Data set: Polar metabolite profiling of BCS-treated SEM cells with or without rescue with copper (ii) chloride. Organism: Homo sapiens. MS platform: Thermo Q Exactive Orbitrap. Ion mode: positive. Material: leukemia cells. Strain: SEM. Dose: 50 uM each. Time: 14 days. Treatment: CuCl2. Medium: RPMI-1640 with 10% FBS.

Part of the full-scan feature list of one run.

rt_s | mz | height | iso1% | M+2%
267 | 760.953 | 9.7e4 | - | -
267 | 93.549 | 9.4e4 | - | -
267 | 684.196 | 8.8e4 | - | -
267 | 217.082 | 8.0e4 | - | -
267 | 84.044 | 6.4e4 | - | -
268 | 491.982 | 8.0e5 | - | -
268 | 125.071 | 7.1e5 | - | -
268 | 103.500 | 3.4e5 | - | -
268 | 119.085 | 1.6e5 | - | -
268 | 200.092 | 1.2e5 | - | -
268 | 200.055 | 1.1e5 | - | -
268 | 295.210 | 1.0e5 | - | -
268 | 277.200 | 7.9e4 | - | -
268 | 146.081 | 7.0e4 | - | -
270 | 210.134 | 3.6e5 | - | -
270 | 362.973 | 2.1e5 | - | -
270 | 235.154 | 8.8e4 | - | -
270 | 181.122 | 7.3e4 | - | -
270 | 298.127 | 7.1e4 | - | -
270 | 169.061 | 6.8e4 | - | -
271 | 155.081 | 6.2e5 | - | -
271 | 382.981 | 2.1e5 | - | -
271 | 260.076 | 2.0e5 | - | -
271 | 409.939 | 1.7e5 | - | -
271 | 169.019 | 1.3e5 | - | -
271 | 118.123 | 7.1e4 | - | -
273 | 158.190 | 4.7e5 | - | -
273 | 576.003 | 9.9e4 | - | -
273 | 154.050 | 9.1e4 | - | -
273 | 870.940 | 8.8e4 | - | -
273 | 95.060 | 8.7e4 | - | -
273 | 168.138 | 7.6e4 | - | -
274 | 199.983 | 5.7e5 | - | -
274 | 173.092 | 2.0e5 | - | -
274 | 147.076 | 1.9e5 | - | -
274 | 128.034 | 8.7e4 | - | -
274 | 194.052 | 8.6e4 | - | -
274 | 198.149 | 8.3e4 | - | -
274 | 137.071 | 7.8e4 | - | -
276 | 218.139 | 2.6e5 | - | -
276 | 122.006 | 1.5e5 | - | -
276 | 146.117 | 1.1e5 | - | -
276 | 354.335 | 9.4e4 | - | -
277 | 111.055 | 3.1e5 | - | -
277 | 120.066 | 3.1e5 | - | -
277 | 150.128 | 2.8e5 | - | -
277 | 434.331 | 1.3e5 | - | -
277 | 441.436 | 1.3e5 | - | -
277 | 123.117 | 8.4e4 | - | -
277 | 212.164 | 8.0e4 | - | -
277 | 87.044 | 7.9e4 | - | -
277 | 160.097 | 7.2e4 | - | -
277 | 188.129 | 7.2e4 | - | -
279 | 180.065 | 2.9e5 | - | -
279 | 442.036 | 1.4e5 | - | -
279 | 365.206 | 1.2e5 | - | -
279 | 152.128 | 1.0e5 | - | -
279 | 293.195 | 9.6e4 | - | -
279 | 136.076 | 9.5e4 | - | -
279 | 127.039 | 9.0e4 | - | -
279 | 132.102 | 7.9e4 | - | -
280 | 449.336 | 1.2e5 | - | -
280 | 313.175 | 1.2e5 | - | -
280 | 354.013 | 1.1e5 | - | -
280 | 219.174 | 1.1e5 | - | -
280 | 267.050 | 1.0e5 | - | -
280 | 330.336 | 9.1e4 | - | -
282 | 155.034 | 4.0e5 | - | -
282 | 382.015 | 2.9e5 | - | -
282 | 162.055 | 2.3e5 | - | -
282 | 569.171 | 1.5e5 | - | -
282 | 191.128 | 1.1e5 | - | -
282 | 73.065 | 8.6e4 | - | -
282 | 161.096 | 7.8e4 | - | -
282 | 169.133 | 7.2e4 | - | -
283 | 172.141 | 8.1e4 | - | -
283 | 311.179 | 8.0e4 | - | -
283 | 163.148 | 6.5e4 | - | -
283 | 181.122 | 6.1e4 | - | -
285 | 184.006 | 5.1e5 | - | -
285 | 279.093 | 1.2e5 | - | -
285 | 107.386 | 8.4e4 | - | -
285 | 290.269 | 7.4e4 | - | -
285 | 81.045 | 6.7e4 | - | -
286 | 492.985 | 2.0e5 | - | -
286 | 413.942 | 1.8e5 | - | -
286 | 192.087 | 1.5e5 | - | -
286 | 165.091 | 8.9e4 | - | -
286 | 372.318 | 8.5e4 | - | -
286 | 229.154 | 8.0e4 | - | -
286 | 154.086 | 7.0e4 | - | -
287 | 350.002 | 6.5e5 | - | -
287 | 173.044 | 5.2e5 | - | -
287 | 245.095 | 2.1e5 | - | -
287 | 193.083 | 2.0e5 | - | -
287 | 150.001 | 1.9e5 | - | -
287 | 90.218 | 1.5e5 | - | -
287 | 403.003 | 1.3e5 | - | -
287 | 413.909 | 1.2e5 | - | -
287 | 204.086 | 1.1e5 | - | -
